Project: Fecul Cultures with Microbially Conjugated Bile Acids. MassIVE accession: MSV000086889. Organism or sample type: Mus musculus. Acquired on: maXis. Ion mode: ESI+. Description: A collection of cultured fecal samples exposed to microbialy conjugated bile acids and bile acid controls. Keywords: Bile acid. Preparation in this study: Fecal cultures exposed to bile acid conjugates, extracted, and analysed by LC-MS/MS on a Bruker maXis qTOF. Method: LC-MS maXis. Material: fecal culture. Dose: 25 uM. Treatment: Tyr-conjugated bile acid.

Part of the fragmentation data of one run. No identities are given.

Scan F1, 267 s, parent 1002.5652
m/z 383.228 (100) m/z 1002.570 (83) m/z 627.353 (68) m/z 384.235 (28) m/z 229.149 (23) m/z 790.418 (21) m/z 628.353 (18) m/z 399.201 (14)
m/z 791.418 (12) m/z 621.346 (11) m/z 213.154 (9) m/z 620.338 (9) m/z 376.223 (8) m/z 408.186 (7) m/z 984.553 (6) m/z 385.232 (6)
m/z 244.138 (6) m/z 187.112 (6)

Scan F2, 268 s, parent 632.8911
m/z 229.153 (100) m/z 230.155 (15) m/z 187.105 (12) m/z 215.101 (5)

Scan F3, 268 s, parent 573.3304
m/z 229.153 (100) m/z 230.156 (11) m/z 201.123 (11) m/z 229.117 (7) m/z 251.144 (4) m/z 479.254 (4) m/z 183.147 (3) m/z 110.071 (3)
m/z 231.155 (3) m/z 366.169 (2) m/z 244.131 (2) m/z 439.291 (2)

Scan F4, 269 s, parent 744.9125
m/z 229.151 (100) m/z 437.198 (39) m/z 550.280 (26) m/z 409.206 (16) m/z 742.437 (14) m/z 607.303 (13) m/z 338.131 (11) m/z 230.155 (11)
m/z 438.200 (11) m/z 686.388 (10) m/z 551.280 (10) m/z 441.302 (9) m/z 169.130 (5) m/z 410.209 (5) m/z 522.294 (5) m/z 530.288 (4)
m/z 608.305 (4) m/z 399.199 (3)

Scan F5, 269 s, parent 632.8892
m/z 229.152 (100) m/z 230.155 (16) m/z 187.106 (14) m/z 215.100 (7)

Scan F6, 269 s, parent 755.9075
m/z 229.153 (100) m/z 437.202 (36) m/z 550.284 (23) m/z 755.903 (15) m/z 169.131 (13) m/z 438.201 (11) m/z 409.206 (10) m/z 338.131 (8)
m/z 371.186 (8) m/z 360.193 (8) m/z 551.300 (6) m/z 608.322 (5) m/z 607.326 (5) m/z 745.409 (5) m/z 687.419 (5) m/z 746.427 (5)
m/z 479.902 (5) m/z 339.137 (5)

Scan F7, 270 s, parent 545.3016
m/z 229.153 (100) m/z 173.126 (77) m/z 201.121 (77) m/z 383.227 (74) m/z 300.189 (38) m/z 286.174 (23) m/z 384.230 (20) m/z 399.203 (18)
m/z 155.079 (16) m/z 245.125 (15) m/z 217.132 (12) m/z 301.195 (11) m/z 230.156 (10) m/z 136.072 (9) m/z 202.124 (8) m/z 408.186 (7)
m/z 235.142 (6) m/z 261.122 (6)

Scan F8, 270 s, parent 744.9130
m/z 229.153 (100) m/z 437.201 (56) m/z 550.286 (30) m/z 409.206 (23) m/z 230.155 (17) m/z 438.207 (15) m/z 607.308 (13) m/z 338.135 (12)
m/z 686.399 (10) m/z 551.294 (10) m/z 169.132 (9) m/z 530.296 (9) m/z 608.314 (7) m/z 197.127 (5) m/z 410.211 (4) m/z 522.291 (4)
m/z 687.406 (4) m/z 310.210 (4)

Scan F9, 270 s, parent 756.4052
m/z 229.152 (100) m/z 437.197 (38) m/z 550.284 (25) m/z 230.160 (17) m/z 169.132 (15) m/z 607.304 (13) m/z 438.202 (13) m/z 409.209 (10)
m/z 338.132 (8) m/z 551.289 (8) m/z 263.140 (8) m/z 371.196 (8) m/z 563.358 (6) m/z 687.411 (6) m/z 410.213 (6) m/z 439.209 (5)
m/z 231.157 (5) m/z 464.259 (5)

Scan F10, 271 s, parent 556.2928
m/z 173.126 (100) m/z 201.120 (67) m/z 229.148 (31) m/z 300.194 (22) m/z 383.226 (19) m/z 174.133 (13) m/z 301.190 (11) m/z 180.102 (11)
m/z 405.203 (10) m/z 235.143 (9) m/z 84.042 (8) m/z 227.097 (8) m/z 230.159 (8) m/z 294.176 (8) m/z 354.158 (8) m/z 202.122 (8)
m/z 553.778 (8) m/z 384.222 (7)

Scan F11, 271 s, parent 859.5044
m/z 859.504 (100) m/z 258.107 (31) m/z 441.304 (21) m/z 567.317 (18) m/z 230.117 (13) m/z 231.171 (13) m/z 550.288 (13) m/z 496.311 (13)
m/z 624.336 (10) m/z 801.460 (8) m/z 437.208 (8) m/z 324.224 (8) m/z 454.229 (8) m/z 568.314 (8) m/z 730.949 (7) m/z 244.130 (7)
m/z 322.139 (7) m/z 647.303 (6)

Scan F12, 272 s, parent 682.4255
m/z 229.154 (100) m/z 231.167 (30) m/z 441.309 (18) m/z 185.161 (14) m/z 316.150 (10) m/z 230.154 (8) m/z 366.180 (8) m/z 568.340 (7)
m/z 230.111 (7) m/z 442.310 (7) m/z 567.334 (6) m/z 183.146 (6) m/z 211.139 (6) m/z 262.050 (5) m/z 217.131 (5) m/z 423.309 (5)
m/z 680.871 (5) m/z 217.077 (5)

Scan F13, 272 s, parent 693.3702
m/z 295.142 (100) m/z 394.207 (89) m/z 267.147 (72) m/z 245.112 (63) m/z 296.144 (48) m/z 229.152 (46) m/z 395.214 (34) m/z 120.079 (31)
m/z 318.177 (19) m/z 465.248 (17) m/z 583.327 (16) m/z 268.145 (15) m/z 200.137 (12) m/z 466.243 (11) m/z 279.130 (11) m/z 437.247 (11)
m/z 215.136 (10) m/z 258.112 (10)

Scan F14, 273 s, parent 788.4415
m/z 229.153 (100) m/z 187.142 (19) m/z 215.139 (17) m/z 230.156 (13) m/z 788.443 (7) m/z 431.214 (5) m/z 316.187 (4) m/z 439.295 (3)
m/z 530.281 (3) m/z 512.264 (3)

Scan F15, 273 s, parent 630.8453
m/z 229.152 (100) m/z 230.157 (16) m/z 187.106 (16) m/z 215.101 (12) m/z 188.110 (4) m/z 461.281 (3) m/z 344.141 (3) m/z 292.128 (2)
m/z 630.837 (2)

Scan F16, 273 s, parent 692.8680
m/z 295.140 (100) m/z 245.110 (83) m/z 267.146 (76) m/z 394.210 (72) m/z 200.138 (49) m/z 465.247 (42) m/z 296.144 (29) m/z 583.318 (23)
m/z 228.133 (23) m/z 229.155 (20) m/z 246.119 (19) m/z 342.175 (13) m/z 676.367 (13) m/z 101.069 (12) m/z 472.283 (12) m/z 268.149 (11)
m/z 366.174 (10) m/z 120.081 (10)

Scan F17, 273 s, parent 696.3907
m/z 245.111 (100) m/z 200.136 (25) m/z 583.315 (21) m/z 228.129 (14) m/z 295.142 (13) m/z 246.112 (12) m/z 584.319 (10) m/z 267.146 (8)
m/z 342.178 (7) m/z 229.153 (7) m/z 395.214 (7) m/z 455.260 (6) m/z 101.067 (5) m/z 394.204 (5) m/z 148.060 (5) m/z 120.081 (5)
m/z 314.189 (5) m/z 229.130 (5)

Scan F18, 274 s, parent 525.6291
m/z 229.153 (100) m/z 187.141 (92) m/z 215.139 (39) m/z 188.147 (16) m/z 110.073 (14) m/z 230.154 (11) m/z 217.078 (9) m/z 316.185 (7)
m/z 183.150 (7) m/z 431.214 (6) m/z 216.138 (6) m/z 316.151 (6) m/z 189.091 (5) m/z 477.753 (5) m/z 116.072 (5) m/z 239.118 (5)
m/z 523.378 (5) m/z 218.078 (5)

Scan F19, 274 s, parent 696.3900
m/z 245.112 (100) m/z 200.136 (29) m/z 583.319 (23) m/z 228.134 (16) m/z 246.113 (12) m/z 342.180 (10) m/z 584.327 (8) m/z 455.260 (5)
m/z 267.145 (5) m/z 638.343 (4) m/z 215.138 (3) m/z 247.115 (3) m/z 472.288 (3) m/z 394.209 (3) m/z 295.146 (3) m/z 427.262 (3)
m/z 683.396 (3) m/z 229.152 (3)

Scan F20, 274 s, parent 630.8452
m/z 229.153 (100) m/z 187.107 (24) m/z 230.156 (15) m/z 292.124 (10) m/z 231.167 (10) m/z 86.095 (8) m/z 421.168 (7) m/z 215.101 (7)
m/z 136.077 (6) m/z 211.141 (6) m/z 118.085 (5) m/z 232.175 (4) m/z 183.141 (4) m/z 181.094 (4) m/z 422.170 (3) m/z 439.250 (3)
m/z 484.290 (3) m/z 617.283 (2)

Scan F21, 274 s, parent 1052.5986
m/z 245.110 (100) m/z 827.432 (59) m/z 828.444 (22) m/z 1044.086 (19) m/z 246.112 (16) m/z 373.167 (15) m/z 1043.588 (14) m/z 322.138 (14)
m/z 247.112 (9) m/z 647.316 (9) m/z 486.254 (8) m/z 583.323 (7) m/z 926.509 (7) m/z 1049.112 (6) m/z 904.456 (6) m/z 251.146 (6)
m/z 865.468 (6) m/z 969.483 (5)

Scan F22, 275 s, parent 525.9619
m/z 187.141 (100) m/z 229.153 (63) m/z 215.134 (25) m/z 230.155 (14) m/z 188.143 (13) m/z 344.182 (10) m/z 216.140 (10) m/z 394.216 (9)
m/z 235.117 (7) m/z 466.250 (7) m/z 267.145 (7) m/z 316.187 (6) m/z 439.273 (5) m/z 132.100 (5) m/z 269.166 (5) m/z 338.119 (5)
m/z 496.257 (5) m/z 227.106 (5)

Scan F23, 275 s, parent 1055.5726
m/z 245.111 (100) m/z 827.422 (45) m/z 1052.547 (37) m/z 246.114 (22) m/z 1053.533 (17) m/z 373.170 (15) m/z 828.428 (15) m/z 647.308 (14)
m/z 709.370 (12) m/z 905.448 (12) m/z 1055.563 (10) m/z 648.293 (9) m/z 1044.047 (8) m/z 1043.587 (6) m/z 969.530 (6) m/z 322.139 (6)
m/z 830.437 (6) m/z 844.419 (6)

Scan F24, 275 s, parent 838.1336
m/z 245.111 (100) m/z 653.361 (24) m/z 246.115 (19) m/z 583.318 (18) m/z 455.271 (8) m/z 624.372 (7) m/z 373.168 (7) m/z 654.355 (7)
m/z 654.389 (6) m/z 635.351 (6) m/z 828.420 (6) m/z 454.250 (6) m/z 827.430 (5) m/z 640.366 (5) m/z 584.323 (5) m/z 318.204 (4)
m/z 829.440 (4) m/z 453.236 (4)

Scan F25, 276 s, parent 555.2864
m/z 120.079 (100) m/z 223.106 (99) m/z 219.147 (34) m/z 326.171 (27) m/z 247.143 (25) m/z 227.102 (19) m/z 245.128 (16) m/z 224.112 (14)
m/z 471.227 (14) m/z 121.082 (10) m/z 542.270 (9) m/z 548.278 (9) m/z 322.172 (8) m/z 374.171 (8) m/z 473.245 (8) m/z 298.173 (8)
m/z 318.177 (7) m/z 199.108 (6)

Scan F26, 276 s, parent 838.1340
m/z 245.111 (100) m/z 246.114 (25) m/z 653.355 (21) m/z 583.320 (16) m/z 654.361 (10) m/z 624.370 (9) m/z 584.318 (8) m/z 827.428 (8)
m/z 455.267 (7) m/z 342.176 (6) m/z 395.263 (5) m/z 638.347 (5) m/z 635.346 (4) m/z 606.348 (4) m/z 636.323 (4) m/z 475.225 (3)
m/z 340.160 (3) m/z 828.420 (3)

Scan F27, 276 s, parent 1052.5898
m/z 245.110 (100) m/z 827.427 (30) m/z 588.304 (26) m/z 246.116 (17) m/z 322.138 (15) m/z 828.421 (15) m/z 648.303 (11) m/z 373.167 (11)
m/z 647.306 (10) m/z 1044.088 (9) m/z 969.017 (7) m/z 969.525 (6) m/z 905.457 (5) m/z 589.296 (5) m/z 344.181 (5) m/z 659.323 (5)
m/z 926.493 (5) m/z 927.512 (5)

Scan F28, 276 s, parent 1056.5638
m/z 1053.547 (100) m/z 1052.544 (82) m/z 245.109 (57) m/z 1054.556 (35) m/z 647.302 (33) m/z 322.139 (26) m/z 827.426 (26) m/z 588.296 (24)
m/z 828.441 (22) m/z 589.305 (17) m/z 969.037 (16) m/z 246.111 (15) m/z 1056.566 (13) m/z 905.454 (11) m/z 465.246 (11) m/z 906.454 (11)
m/z 344.178 (11) m/z 395.264 (11)

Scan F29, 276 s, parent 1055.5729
m/z 1052.541 (100) m/z 1053.541 (86) m/z 245.111 (57) m/z 827.428 (31) m/z 588.293 (26) m/z 322.138 (19) m/z 828.425 (15) m/z 648.313 (13)
m/z 373.174 (12) m/z 1055.558 (12) m/z 647.294 (9) m/z 905.440 (8) m/z 246.107 (8) m/z 906.445 (8) m/z 926.491 (6) m/z 583.315 (6)
m/z 589.293 (6) m/z 659.334 (6)

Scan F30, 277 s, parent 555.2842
m/z 120.079 (100) m/z 223.105 (59) m/z 247.140 (28) m/z 219.148 (27) m/z 245.129 (27) m/z 326.171 (24) m/z 471.220 (23) m/z 227.100 (19)
m/z 224.108 (13) m/z 217.129 (12) m/z 121.084 (12) m/z 415.238 (10) m/z 220.148 (9) m/z 318.177 (8) m/z 327.171 (8) m/z 548.265 (8)
m/z 344.194 (7) m/z 473.239 (7)

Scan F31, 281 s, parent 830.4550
m/z 322.141 (100) m/z 200.138 (58) m/z 228.130 (57) m/z 583.321 (53) m/z 647.305 (43) m/z 175.103 (43) m/z 584.320 (36) m/z 648.308 (20)
m/z 615.305 (16) m/z 473.215 (16) m/z 580.833 (13) m/z 323.144 (12) m/z 205.065 (12) m/z 421.212 (12) m/z 296.195 (11) m/z 342.178 (11)
m/z 581.333 (8) m/z 615.813 (8)

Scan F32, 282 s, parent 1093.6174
m/z 344.182 (100) m/z 926.495 (63) m/z 928.489 (15) m/z 927.490 (14) m/z 472.234 (11) m/z 345.184 (10) m/z 227.107 (10) m/z 138.062 (9)
m/z 698.276 (9) m/z 535.332 (8) m/z 1025.548 (8) m/z 326.167 (7) m/z 537.345 (7) m/z 916.380 (7) m/z 1069.350 (7) m/z 1088.850 (6)
m/z 586.324 (6) m/z 1026.554 (6)

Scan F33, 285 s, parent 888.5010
m/z 229.153 (100) m/z 230.157 (14) m/z 888.499 (11) m/z 284.159 (8) m/z 398.252 (7) m/z 302.170 (7) m/z 201.124 (6) m/z 498.292 (5)
m/z 216.130 (5) m/z 689.434 (5) m/z 342.246 (5) m/z 300.190 (4) m/z 885.967 (4) m/z 730.384 (4) m/z 851.336 (4) m/z 471.278 (4)
m/z 518.308 (4) m/z 516.298 (4)

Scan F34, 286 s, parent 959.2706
m/z 245.111 (100) m/z 584.315 (15) m/z 246.112 (14) m/z 583.333 (14) m/z 342.177 (13) m/z 827.417 (9) m/z 472.296 (7) m/z 300.184 (7)
m/z 682.384 (5) m/z 926.497 (5) m/z 917.135 (4) m/z 227.109 (4) m/z 258.098 (4) m/z 463.252 (4) m/z 299.103 (4) m/z 809.645 (4)
m/z 263.131 (4) m/z 251.125 (4)

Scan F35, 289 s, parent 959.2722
m/z 245.110 (100) m/z 246.113 (31) m/z 583.315 (30) m/z 300.190 (26) m/z 201.119 (23) m/z 827.423 (20) m/z 584.326 (18) m/z 342.177 (15)
m/z 229.153 (14) m/z 472.290 (10) m/z 639.355 (9) m/z 186.093 (9) m/z 136.076 (8) m/z 296.187 (7) m/z 463.253 (7) m/z 455.254 (7)
m/z 160.049 (7) m/z 216.131 (7)

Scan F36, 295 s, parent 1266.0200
m/z 245.110 (100) m/z 827.420 (19) m/z 373.170 (13) m/z 828.426 (12) m/z 246.116 (6) m/z 1237.216 (5) m/z 969.012 (5) m/z 583.326 (5)
m/z 1128.949 (5) m/z 463.254 (4) m/z 804.458 (4) m/z 969.511 (4) m/z 1229.641 (4) m/z 355.168 (4) m/z 314.197 (4) m/z 708.371 (4)
m/z 1106.212 (4) m/z 1266.012 (4)

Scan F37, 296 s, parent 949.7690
m/z 245.112 (100) m/z 246.113 (28) m/z 583.318 (18) m/z 300.189 (12) m/z 395.273 (8) m/z 865.443 (8) m/z 940.027 (7) m/z 373.166 (6)
m/z 129.064 (6) m/z 244.138 (6) m/z 86.093 (5) m/z 365.222 (5) m/z 929.561 (5) m/z 688.082 (5) m/z 231.098 (5) m/z 197.124 (5)
m/z 682.386 (5) m/z 217.110 (4)

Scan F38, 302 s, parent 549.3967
m/z 549.401 (100) m/z 175.116 (13) m/z 337.249 (7) m/z 116.079 (6) m/z 159.078 (6) m/z 165.054 (6) m/z 497.351 (5) m/z 395.196 (5)
m/z 531.409 (5) m/z 193.136 (5) m/z 547.399 (5) m/z 130.049 (5) m/z 243.160 (5) m/z 266.170 (5) m/z 464.216 (5) m/z 169.049 (4)
m/z 496.348 (4) m/z 224.131 (4)

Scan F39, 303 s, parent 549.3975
m/z 549.400 (100) m/z 175.118 (10) m/z 158.093 (8) m/z 339.263 (8) m/z 531.398 (6) m/z 337.243 (6) m/z 266.131 (4) m/z 241.163 (4)
m/z 245.143 (4) m/z 519.334 (4) m/z 142.948 (4) m/z 350.164 (4) m/z 199.102 (3) m/z 498.348 (3) m/z 99.092 (3) m/z 213.098 (3)
m/z 217.196 (3) m/z 123.039 (3)

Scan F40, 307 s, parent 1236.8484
m/z 424.304 (100) m/z 813.550 (30) m/z 425.307 (26) m/z 830.577 (25) m/z 814.556 (15) m/z 831.580 (13) m/z 389.267 (11) m/z 835.535 (7)
m/z 353.244 (5) m/z 815.558 (5) m/z 407.281 (5) m/z 832.583 (4) m/z 426.307 (4) m/z 429.257 (2) m/z 390.270 (2)

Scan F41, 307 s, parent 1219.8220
m/z 813.550 (100) m/z 389.266 (83) m/z 814.554 (54) m/z 353.245 (35) m/z 390.270 (20) m/z 371.255 (16) m/z 815.556 (13) m/z 407.276 (10)
m/z 795.538 (10) m/z 354.249 (8) m/z 796.548 (5) m/z 335.235 (4) m/z 372.260 (4) m/z 391.275 (3) m/z 408.276 (3) m/z 816.555 (2)
m/z 336.237 (2)

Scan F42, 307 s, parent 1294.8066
m/z 835.524 (100) m/z 836.527 (57) m/z 831.571 (18) m/z 837.530 (15) m/z 424.303 (14) m/z 830.565 (13) m/z 888.525 (13) m/z 429.255 (11)
m/z 832.584 (8) m/z 889.529 (7) m/z 893.484 (7) m/z 890.528 (4) m/z 814.547 (4) m/z 425.306 (4) m/z 813.541 (3) m/z 487.215 (3)
m/z 447.266 (2) m/z 482.252 (2)

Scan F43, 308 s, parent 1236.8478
m/z 424.300 (100) m/z 830.570 (28) m/z 813.543 (27) m/z 425.305 (27) m/z 814.547 (16) m/z 389.264 (13) m/z 831.576 (13) m/z 353.242 (6)
m/z 835.531 (6) m/z 407.274 (5) m/z 426.306 (4) m/z 832.577 (4) m/z 390.270 (4) m/z 815.549 (4)

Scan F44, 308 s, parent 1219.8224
m/z 813.548 (100) m/z 389.266 (86) m/z 814.551 (60) m/z 353.245 (34) m/z 390.269 (22) m/z 371.255 (16) m/z 815.553 (16) m/z 407.278 (14)
m/z 795.537 (9) m/z 354.248 (8) m/z 796.541 (7) m/z 335.234 (5) m/z 372.258 (5) m/z 408.281 (5) m/z 391.268 (3) m/z 816.565 (3)

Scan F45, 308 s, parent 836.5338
m/z 429.258 (100) m/z 430.261 (28) m/z 447.269 (23) m/z 448.272 (8) m/z 431.263 (5) m/z 353.243 (4) m/z 389.264 (2) m/z 836.531 (2)
m/z 371.252 (2) m/z 354.245 (2)

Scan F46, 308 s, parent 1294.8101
m/z 835.529 (100) m/z 836.532 (50) m/z 837.539 (14) m/z 424.303 (14) m/z 830.575 (13) m/z 831.579 (11) m/z 429.261 (11) m/z 888.531 (10)
m/z 893.493 (7) m/z 889.530 (6) m/z 487.210 (5) m/z 890.532 (5) m/z 425.306 (5) m/z 832.574 (4) m/z 482.260 (4) m/z 430.265 (3)
m/z 813.552 (3) m/z 814.536 (3)

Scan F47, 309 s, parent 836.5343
m/z 429.257 (100) m/z 430.261 (28) m/z 447.267 (27) m/z 448.270 (8) m/z 353.245 (5) m/z 431.265 (5) m/z 354.246 (3) m/z 389.262 (3)
m/z 836.534 (3) m/z 390.271 (2) m/z 355.251 (2)

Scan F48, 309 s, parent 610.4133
m/z 353.243 (100) m/z 389.264 (75) m/z 371.254 (54) m/z 354.250 (39) m/z 335.233 (35) m/z 390.265 (22) m/z 271.164 (18) m/z 372.255 (15)
m/z 336.234 (12) m/z 245.152 (10) m/z 317.212 (6) m/z 297.177 (5) m/z 407.272 (5) m/z 373.265 (4) m/z 355.248 (4) m/z 86.097 (4)
m/z 177.127 (4) m/z 272.167 (4)

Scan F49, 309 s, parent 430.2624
m/z 430.260 (100) m/z 353.246 (16) m/z 335.231 (14) m/z 317.223 (13) m/z 254.207 (11) m/z 261.172 (10) m/z 137.056 (10) m/z 137.101 (10)
m/z 253.195 (10) m/z 91.050 (10) m/z 226.161 (10) m/z 271.160 (10) m/z 123.110 (9) m/z 177.127 (9) m/z 198.135 (9) m/z 299.202 (9)
m/z 185.126 (9) m/z 143.091 (9)

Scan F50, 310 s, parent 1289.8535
m/z 830.574 (100) m/z 835.526 (64) m/z 424.301 (57) m/z 831.579 (40) m/z 813.552 (15) m/z 425.304 (15) m/z 832.580 (11) m/z 814.544 (10)
m/z 429.257 (9) m/z 888.539 (9) m/z 836.527 (8) m/z 389.259 (7) m/z 426.309 (4) m/z 833.578 (4) m/z 1067.760 (4) m/z 1193.854 (3)
m/z 482.253 (3) m/z 890.552 (3)

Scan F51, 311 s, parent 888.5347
m/z 429.258 (100) m/z 430.262 (26) m/z 835.538 (25) m/z 447.275 (24) m/z 487.220 (15) m/z 424.310 (12) m/z 836.545 (8) m/z 407.279 (7)
m/z 337.122 (7) m/z 483.280 (7) m/z 175.079 (6) m/z 389.263 (5) m/z 217.127 (5) m/z 755.069 (5) m/z 123.036 (5) m/z 95.085 (5)
m/z 427.249 (5) m/z 320.170 (5)

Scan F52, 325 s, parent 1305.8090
m/z 897.518 (100) m/z 840.561 (86) m/z 839.558 (66) m/z 489.227 (55) m/z 898.520 (51) m/z 899.516 (47) m/z 841.557 (28) m/z 491.229 (17)
m/z 900.527 (15) m/z 431.273 (14) m/z 490.237 (12) m/z 842.564 (8) m/z 432.278 (5) m/z 901.528 (5) m/z 894.593 (5) m/z 895.544 (4)
m/z 492.235 (4) m/z 391.281 (4)

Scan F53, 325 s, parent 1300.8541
m/z 839.561 (100) m/z 840.565 (58) m/z 431.271 (15) m/z 897.527 (15) m/z 841.570 (13) m/z 489.227 (8) m/z 835.606 (5) m/z 892.558 (5)
m/z 893.576 (4) m/z 484.290 (4) m/z 842.567 (3) m/z 894.579 (2) m/z 426.324 (2) m/z 484.330 (2) m/z 432.288 (2) m/z 485.282 (2)
m/z 449.289 (2) m/z 433.281 (2)

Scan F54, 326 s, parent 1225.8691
m/z 817.577 (100) m/z 373.270 (57) m/z 818.580 (57) m/z 374.273 (16) m/z 355.260 (16) m/z 819.584 (16) m/z 799.566 (13) m/z 391.280 (8)
m/z 800.571 (6) m/z 356.261 (4) m/z 781.552 (3) m/z 820.586 (2) m/z 392.282 (2)

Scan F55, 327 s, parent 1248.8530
m/z 839.562 (100) m/z 840.565 (58) m/z 431.275 (44) m/z 426.318 (41) m/z 818.584 (36) m/z 819.584 (32) m/z 427.323 (28) m/z 835.614 (17)
m/z 841.569 (15) m/z 836.614 (14) m/z 817.577 (13) m/z 428.325 (12) m/z 373.273 (10) m/z 820.594 (10) m/z 432.278 (10) m/z 374.272 (8)
m/z 834.607 (7) m/z 837.624 (5)

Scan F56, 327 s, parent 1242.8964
m/z 817.580 (100) m/z 426.319 (92) m/z 818.584 (53) m/z 834.608 (46) m/z 427.322 (25) m/z 835.611 (25) m/z 373.271 (16) m/z 819.587 (15)
m/z 839.562 (7) m/z 836.615 (7) m/z 374.275 (4) m/z 428.328 (4) m/z 355.261 (4) m/z 799.569 (3) m/z 391.283 (3) m/z 431.274 (3)
m/z 800.569 (2) m/z 820.590 (2)

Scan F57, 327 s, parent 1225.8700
m/z 817.577 (100) m/z 373.271 (61) m/z 818.582 (52) m/z 819.585 (17) m/z 355.260 (17) m/z 374.273 (15) m/z 799.570 (10) m/z 391.280 (7)
m/z 800.570 (6) m/z 356.264 (4) m/z 392.281 (3) m/z 781.556 (3) m/z 820.583 (3)

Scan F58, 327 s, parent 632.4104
m/z 355.259 (100) m/z 373.270 (42) m/z 356.264 (27) m/z 465.252 (12) m/z 431.277 (11) m/z 374.273 (7) m/z 337.252 (5) m/z 432.274 (4)
m/z 227.125 (3) m/z 319.237 (3) m/z 419.261 (3) m/z 623.403 (3) m/z 391.291 (3) m/z 223.087 (3) m/z 357.278 (3) m/z 345.162 (3)
m/z 195.116 (3) m/z 623.986 (3)

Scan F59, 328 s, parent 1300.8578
m/z 839.558 (100) m/z 840.563 (50) m/z 841.566 (16) m/z 897.518 (13) m/z 489.231 (8) m/z 892.570 (7) m/z 893.566 (6) m/z 431.276 (6)
m/z 898.524 (3) m/z 894.561 (3) m/z 432.275 (3) m/z 842.576 (3) m/z 817.572 (2) m/z 818.567 (2) m/z 484.312 (2) m/z 426.314 (2)

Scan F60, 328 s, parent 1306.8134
m/z 897.526 (100) m/z 489.235 (55) m/z 898.533 (51) m/z 899.519 (44) m/z 840.567 (38) m/z 839.566 (34) m/z 900.528 (27) m/z 841.577 (26)
m/z 491.232 (21) m/z 490.237 (13) m/z 861.555 (8) m/z 492.237 (7) m/z 842.584 (6) m/z 431.274 (5) m/z 901.527 (4) m/z 895.566 (3)
m/z 862.568 (3) m/z 356.262 (3)

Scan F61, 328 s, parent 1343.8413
m/z 839.560 (100) m/z 840.564 (57) m/z 841.557 (11) m/z 937.543 (7) m/z 431.277 (4) m/z 938.548 (4) m/z 529.251 (2) m/z 842.593 (2)
m/z 1247.846 (2) m/z 1248.860 (2)

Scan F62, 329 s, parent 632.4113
m/z 355.260 (100) m/z 373.270 (30) m/z 356.271 (29) m/z 465.250 (22) m/z 431.279 (12) m/z 374.282 (10) m/z 447.242 (8) m/z 337.249 (7)
m/z 432.275 (7) m/z 466.258 (5) m/z 623.901 (5) m/z 223.095 (5) m/z 185.128 (4) m/z 323.139 (4) m/z 209.156 (4) m/z 225.106 (4)
m/z 261.186 (4) m/z 113.061 (4)

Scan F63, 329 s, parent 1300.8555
m/z 839.564 (100) m/z 840.565 (46) m/z 897.525 (16) m/z 841.562 (13) m/z 431.279 (8) m/z 892.562 (7) m/z 489.228 (6) m/z 842.573 (4)
m/z 484.274 (3) m/z 432.280 (2) m/z 893.595 (2)

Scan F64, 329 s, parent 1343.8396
m/z 839.560 (100) m/z 840.563 (53) m/z 841.562 (14) m/z 431.266 (6) m/z 938.525 (5) m/z 937.529 (4) m/z 529.252 (3) m/z 1040.493 (2)

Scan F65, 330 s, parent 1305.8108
m/z 897.523 (100) m/z 489.234 (63) m/z 839.559 (52) m/z 899.524 (49) m/z 898.522 (45) m/z 840.570 (36) m/z 491.230 (20) m/z 900.528 (16)
m/z 490.238 (16) m/z 841.564 (15) m/z 861.551 (10) m/z 431.280 (7) m/z 432.270 (4) m/z 492.233 (4) m/z 842.572 (3) m/z 901.528 (3)
m/z 862.541 (3) m/z 893.567 (2)

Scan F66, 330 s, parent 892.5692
m/z 431.276 (100) m/z 432.282 (30) m/z 839.562 (27) m/z 489.232 (22) m/z 840.562 (10) m/z 373.265 (8) m/z 433.274 (8) m/z 449.280 (7)
m/z 485.234 (6) m/z 453.254 (6) m/z 125.091 (6) m/z 187.092 (6) m/z 855.525 (6) m/z 840.609 (5) m/z 120.078 (5) m/z 181.084 (5)
m/z 487.029 (5) m/z 165.079 (5)

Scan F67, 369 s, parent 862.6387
m/z 387.286 (100) m/z 369.275 (47) m/z 388.291 (28) m/z 440.335 (27) m/z 437.188 (18) m/z 405.295 (17) m/z 370.280 (14) m/z 445.289 (13)
m/z 423.306 (8) m/z 441.339 (8) m/z 438.195 (5) m/z 406.307 (5) m/z 389.285 (3) m/z 424.314 (3) m/z 439.198 (2)

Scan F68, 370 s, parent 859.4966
m/z 387.287 (100) m/z 369.279 (57) m/z 437.192 (41) m/z 440.337 (22) m/z 388.289 (15) m/z 405.297 (13) m/z 438.194 (12) m/z 423.307 (11)
m/z 370.278 (9) m/z 441.342 (6) m/z 337.244 (3) m/z 845.598 (3) m/z 406.304 (3)

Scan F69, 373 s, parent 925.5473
m/z 922.010 (100) m/z 503.249 (45) m/z 923.006 (26) m/z 924.016 (25) m/z 505.257 (19) m/z 504.252 (17) m/z 536.236 (9) m/z 337.271 (9)
m/z 447.300 (8) m/z 535.232 (7) m/z 445.291 (6) m/z 531.284 (6) m/z 212.095 (6) m/z 506.241 (6) m/z 531.246 (6) m/z 99.036 (5)
m/z 292.158 (5) m/z 181.106 (5)

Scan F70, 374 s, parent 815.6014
m/z 369.276 (100) m/z 387.286 (80) m/z 370.280 (22) m/z 388.289 (18) m/z 357.275 (8) m/z 337.249 (7) m/z 405.298 (5) m/z 338.250 (4)
m/z 371.285 (3) m/z 319.236 (3) m/z 358.281 (3) m/z 389.296 (3)

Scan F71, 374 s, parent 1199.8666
m/z 415.279 (100) m/z 807.569 (96) m/z 808.573 (56) m/z 416.283 (26) m/z 433.289 (15) m/z 809.575 (14) m/z 417.285 (4) m/z 434.293 (4)
m/z 810.581 (2)

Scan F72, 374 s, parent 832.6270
m/z 387.288 (100) m/z 369.278 (65) m/z 388.292 (29) m/z 440.338 (22) m/z 405.299 (22) m/z 445.291 (17) m/z 370.279 (14) m/z 441.333 (10)
m/z 406.306 (10) m/z 423.313 (7) m/z 437.188 (5) m/z 441.208 (5) m/z 357.280 (4) m/z 442.341 (4) m/z 407.299 (3) m/z 438.324 (3)
m/z 371.280 (3) m/z 443.278 (3)

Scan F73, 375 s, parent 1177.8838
m/z 785.591 (100) m/z 357.276 (88) m/z 786.594 (58) m/z 375.287 (44) m/z 358.280 (22) m/z 787.597 (14) m/z 767.581 (11) m/z 376.291 (11)
m/z 393.298 (6) m/z 768.583 (6) m/z 359.283 (3) m/z 339.266 (3) m/z 788.600 (2)

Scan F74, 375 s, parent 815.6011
m/z 369.280 (100) m/z 387.288 (95) m/z 357.278 (44) m/z 370.284 (34) m/z 388.293 (33) m/z 337.248 (21) m/z 358.275 (14) m/z 425.212 (10)
m/z 389.290 (9) m/z 339.263 (9) m/z 405.290 (8) m/z 184.069 (8) m/z 411.201 (8) m/z 385.275 (8) m/z 327.227 (7) m/z 338.258 (7)
m/z 227.146 (7) m/z 367.266 (6)
